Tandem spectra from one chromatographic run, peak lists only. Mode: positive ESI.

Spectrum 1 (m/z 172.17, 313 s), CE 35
# 50-100%
130.922, 154.076
# 15-50%
126.059
# 4-15%
59.989, 113.023, 143.899
# 0-4%
86.067, 109.052, 143.030

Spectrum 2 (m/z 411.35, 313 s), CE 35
# 50-100%
239.118, 369.988
# 15-50%
151.126, 154.962, 182.793, 210.890, 370.826

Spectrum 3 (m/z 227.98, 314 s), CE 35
# 50-100%
186.868
# 15-50%
210.111, 211.057
# 4-15%
181.993, 209.105
# 0-4%
142.055, 163.893, 192.190

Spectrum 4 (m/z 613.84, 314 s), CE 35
# 50-100%
587.725, 599.415
# 15-50%
491.320, 593.006, 595.481, 604.330
# 4-15%
557.484

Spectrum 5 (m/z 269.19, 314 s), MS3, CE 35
# 50-100%
213.094
# 15-50%
212.040
# 0-4%
253.035

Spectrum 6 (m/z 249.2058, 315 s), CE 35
# 50-100%
172.986
# 15-50%
231.051
# 4-15%
116.928, 158.891, 175.126, 191.163, 203.073
# 0-4%
101.041, 204.883, 221.150

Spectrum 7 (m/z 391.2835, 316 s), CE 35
# 50-100%
149.100, 280.073
# 15-50%
150.010, 166.922, 167.901, 279.006
# 4-15%
281.020, 315.687, 320.316, 351.078, 360.290, 377.332
# 0-4%
132.017, 347.734

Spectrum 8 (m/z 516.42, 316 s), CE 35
# 50-100%
215.199, 327.338, 383.430, 403.412, 474.526
# 15-50%
271.242, 316.059, 326.159, 363.018, 387.821, 431.236, 439.834, 441.470, 444.281, 475.479, 486.033, 498.085
# 4-15%
355.188

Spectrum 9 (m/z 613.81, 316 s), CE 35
# 50-100%
484.353
# 15-50%
566.974

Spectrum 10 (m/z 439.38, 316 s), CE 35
# 50-100%
155.090, 429.820
# 15-50%
241.070, 341.156, 394.012, 409.505, 421.200, 422.283
# 4-15%
319.942

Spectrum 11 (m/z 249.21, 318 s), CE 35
# 50-100%
173.096
# 15-50%
203.037, 231.236
# 4-15%
205.108, 220.826
# 0-4%
158.930

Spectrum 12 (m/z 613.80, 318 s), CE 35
# 50-100%
399.658, 595.663
# 4-15%
384.331

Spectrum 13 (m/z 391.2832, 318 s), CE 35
# 50-100%
279.939
# 15-50%
148.914, 149.912, 167.078, 302.706, 369.412
# 4-15%
114.050, 212.210, 261.947, 279.075, 346.935, 351.100

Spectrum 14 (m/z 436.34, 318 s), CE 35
# 50-100%
391.120
# 0-4%
260.738, 389.783, 404.293, 419.249

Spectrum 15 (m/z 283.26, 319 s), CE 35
# 50-100%
241.997, 265.218
# 15-50%
95.001, 237.012
# 4-15%
84.915, 141.019, 157.162, 163.072, 184.880, 203.057, 204.164, 238.220, 239.193, 241.011
# 0-4%
115.143, 133.042, 161.174, 167.018, 177.036, 187.242, 197.089

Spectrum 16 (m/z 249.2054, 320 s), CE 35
# 50-100%
172.866
# 15-50%
231.062
# 4-15%
116.999, 158.828, 174.971, 202.985, 220.888
# 0-4%
177.019, 191.134, 192.878, 205.104, 208.130, 231.947, 242.233

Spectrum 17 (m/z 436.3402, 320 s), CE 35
# 50-100%
391.147
# 4-15%
409.091
# 0-4%
261.323, 347.323, 394.702, 426.656

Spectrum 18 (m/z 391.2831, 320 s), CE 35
# 50-100%
166.881
# 15-50%
148.889, 149.913, 261.239, 279.089, 373.960, 374.949
# 4-15%
167.957, 279.974

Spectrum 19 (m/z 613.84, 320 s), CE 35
# 50-100%
540.012, 573.046, 578.507, 584.114
# 15-50%
357.387, 478.445, 551.973, 555.885, 572.174

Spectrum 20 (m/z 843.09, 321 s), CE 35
# 50-100%
342.362, 806.776, 818.974
# 15-50%
279.189

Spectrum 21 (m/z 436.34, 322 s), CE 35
# 50-100%
391.077
# 4-15%
279.261
# 0-4%
378.911, 394.971, 400.917, 419.373

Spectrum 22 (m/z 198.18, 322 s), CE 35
# 50-100%
82.907, 96.949, 156.941, 180.154, 180.963
# 15-50%
68.965, 81.042, 92.987, 95.104, 106.985, 110.110, 110.924, 120.907, 125.068, 127.983, 134.973, 152.001, 170.128
# 4-15%
72.076, 78.998, 85.979, 98.877, 100.006, 113.934, 126.989, 134.028, 138.043, 163.192

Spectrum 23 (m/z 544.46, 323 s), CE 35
# 50-100%
411.340, 439.392
# 15-50%
271.171, 327.303, 472.147, 521.894
# 4-15%
431.352, 467.791, 508.858, 534.566
# 0-4%
457.167, 503.359, 526.294

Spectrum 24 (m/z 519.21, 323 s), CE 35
# 50-100%
390.021, 416.334, 498.385
# 15-50%
281.023, 290.004, 403.432, 454.359, 455.878, 481.550, 482.155

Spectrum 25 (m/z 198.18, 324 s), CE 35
# 50-100%
82.950, 97.006, 156.994, 170.083
# 15-50%
68.950, 70.981, 80.998, 99.902, 105.930, 107.062, 110.950, 121.110, 128.122, 153.937, 163.207, 180.952
# 4-15%
78.985, 92.952, 94.984, 98.996, 114.015, 124.087, 136.976, 139.174, 141.090, 141.846, 156.125, 179.934

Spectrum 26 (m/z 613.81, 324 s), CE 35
# 50-100%
452.544, 511.717, 554.782, 566.022, 569.475
# 15-50%
542.242

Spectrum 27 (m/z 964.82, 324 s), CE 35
# 50-100%
903.664, 919.521
# 15-50%
318.924, 656.966, 747.271

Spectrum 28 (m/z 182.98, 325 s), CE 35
# 50-100%
141.835
# 0-4%
164.977

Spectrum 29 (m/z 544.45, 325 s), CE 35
# 50-100%
271.209, 439.389
# 15-50%
299.287, 369.441, 508.884, 523.575, 526.370
# 4-15%
188.954, 410.442, 429.786, 446.441, 453.157

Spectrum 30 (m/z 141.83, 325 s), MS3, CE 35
# 50-100%
97.838
# 4-15%
113.919

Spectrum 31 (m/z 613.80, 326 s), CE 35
# 50-100%
420.024, 604.832
# 15-50%
475.963, 521.982, 549.341, 568.123, 572.438, 577.689, 595.585

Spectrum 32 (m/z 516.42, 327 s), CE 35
# 50-100%
299.332, 411.338
# 15-50%
243.119, 355.414, 362.201, 439.246, 453.451, 456.301, 460.779, 475.164
# 4-15%
383.114, 388.947, 421.785, 428.421, 506.844

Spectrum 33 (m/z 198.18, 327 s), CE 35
# 50-100%
96.946, 106.927, 110.035, 120.969, 153.129, 156.917
# 15-50%
85.952, 95.001, 128.073, 137.972, 156.094, 180.959
# 4-15%
69.926, 93.110, 100.065

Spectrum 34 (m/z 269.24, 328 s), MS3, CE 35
# 50-100%
213.063
# 15-50%
212.136
# 4-15%
253.251
# 0-4%
167.014

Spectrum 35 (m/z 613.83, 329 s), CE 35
# 50-100%
564.389, 595.856
# 15-50%
450.024, 532.576, 567.876, 577.440

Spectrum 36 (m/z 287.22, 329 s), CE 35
# 50-100%
268.895, 269.911
# 15-50%
163.144, 245.130, 250.978, 266.762
# 4-15%
125.026, 181.216, 187.114, 188.935, 199.237, 201.105, 223.135, 223.977, 228.107, 246.095, 256.064

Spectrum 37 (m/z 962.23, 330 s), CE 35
# 50-100%
348.015
# 15-50%
830.898

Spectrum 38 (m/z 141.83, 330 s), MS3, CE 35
# 50-100%
97.827
# 4-15%
113.971

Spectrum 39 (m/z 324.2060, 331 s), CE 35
# 50-100%
268.155

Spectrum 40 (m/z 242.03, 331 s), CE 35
# 50-100%
201.004
# 15-50%
224.088
# 4-15%
206.263, 225.062
# 0-4%
130.017, 155.995, 161.913, 178.114, 223.250

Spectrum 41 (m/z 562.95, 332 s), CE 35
# 50-100%
446.254, 482.323, 518.493, 526.486, 535.642, 544.169
# 15-50%
333.747, 357.215, 408.750, 472.175, 474.826, 534.890
# 4-15%
496.577

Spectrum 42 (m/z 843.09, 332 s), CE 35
# 50-100%
826.268
# 15-50%
376.034, 771.847, 796.336, 799.859
# 4-15%
369.981

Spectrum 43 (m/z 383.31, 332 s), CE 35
# 50-100%
239.235, 342.228, 342.936
# 15-50%
143.094, 183.154, 221.223, 283.731, 285.287, 316.919, 333.385, 347.001, 351.112, 355.274, 365.137
# 4-15%
125.124, 151.000, 211.263

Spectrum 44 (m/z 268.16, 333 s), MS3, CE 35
# 50-100%
212.097
# 4-15%
252.215

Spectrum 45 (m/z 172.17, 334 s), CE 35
# 50-100%
130.892, 153.888
# 15-50%
125.943, 130.154, 151.162, 155.055
# 4-15%
86.113, 87.990, 90.020, 141.907, 151.992
# 0-4%
114.969, 141.081

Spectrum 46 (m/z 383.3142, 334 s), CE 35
# 50-100%
365.215
# 15-50%
239.014, 337.028, 341.866
# 4-15%
123.077, 124.891, 137.155, 145.081, 165.042, 210.768, 237.076, 273.092, 294.264, 295.187, 313.360, 324.969, 353.297
# 0-4%
313.986

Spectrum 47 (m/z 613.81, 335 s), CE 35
# 50-100%
584.037
# 15-50%
357.110, 369.051, 576.102
# 4-15%
502.771

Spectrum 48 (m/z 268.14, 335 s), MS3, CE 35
# 50-100%
212.070
# 4-15%
252.181

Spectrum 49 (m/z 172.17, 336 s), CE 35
# 50-100%
130.943, 154.008
# 15-50%
112.913, 125.993
# 4-15%
96.006, 115.963, 145.054, 148.862
# 0-4%
87.081, 144.135, 152.172

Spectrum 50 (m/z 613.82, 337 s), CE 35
# 50-100%
543.797, 566.673, 605.317
# 15-50%
370.378, 567.921, 572.730, 600.079

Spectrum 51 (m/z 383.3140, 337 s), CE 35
# 50-100%
239.155, 364.994
# 15-50%
154.873, 165.183, 182.929, 294.208, 296.104, 301.794, 337.136, 341.857, 355.162
# 4-15%
140.950, 171.066, 187.160, 202.014, 246.775, 295.160

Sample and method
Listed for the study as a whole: food metagenome, blank sample
Acquired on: LTQ-FT (Thermo Fisher Scientific)
This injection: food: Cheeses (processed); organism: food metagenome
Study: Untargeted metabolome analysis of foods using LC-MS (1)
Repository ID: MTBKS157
